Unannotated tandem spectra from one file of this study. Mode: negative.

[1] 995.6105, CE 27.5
78.959 6
140.012 2
214.049 3
279.233 100
280.236 6
476.278 49
477.282 5

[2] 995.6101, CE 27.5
78.959 30
122.001 1
140.012 6
152.996 2
196.038 10
214.048 2
279.233 100
280.236 7
476.278 100
477.281 9

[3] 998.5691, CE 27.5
179.093 69
187.796 73
212.761 84
477.239 100
484.207 84
758.319 78
785.942 81

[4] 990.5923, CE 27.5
78.959 42
96.970 2
101.882 1
140.012 5
152.996 7
171.007 5
196.038 9
214.049 2
229.887 1
279.233 94
280.237 8
465.698 1
476.278 100
477.281 9
706.981 1

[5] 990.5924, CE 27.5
78.959 7
140.012 2
196.038 1
214.048 2
279.233 100
280.236 7
476.278 44
477.281 4

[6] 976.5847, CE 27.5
168.791 58
302.767 73
304.783 62
452.447 65
507.337 83
633.999 73
754.726 62
766.319 75
853.920 100

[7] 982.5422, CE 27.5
78.959 21
96.969 2
152.996 30
171.006 1
227.032 2
245.043 1
277.217 76
278.220 5
279.233 4
309.205 1
476.277 3
505.257 100
506.260 9

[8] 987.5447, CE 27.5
69.905 15
89.025 17
99.925 18
116.929 73
275.202 33
277.218 78
293.213 100
379.124 23
397.134 77
500.404 18
987.544 87

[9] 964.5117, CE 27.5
103.921 32
117.908 31
174.828 36
200.209 32
211.133 100
212.137 71
277.216 60
278.221 45
334.861 33
372.292 34
397.135 39

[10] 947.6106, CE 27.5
78.959 20
122.001 1
140.012 5
152.996 2
196.038 9
214.048 2
255.233 100
256.236 7
452.278 79
453.282 7

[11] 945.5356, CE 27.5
78.959 60
96.970 6
150.980 2
152.996 100
153.999 2
171.007 4
209.119 1
277.217 1
431.220 40
432.223 4

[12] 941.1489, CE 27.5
151.004 2
227.035 31
228.039 2
255.030 40
256.036 6
284.033 48
285.040 13
447.093 100
448.097 11

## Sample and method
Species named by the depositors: Allium macrostemon
Instrument: Q Exactive
Project: Reference metabolome of Allium macrostemon, several tissues, redundant spectra removed
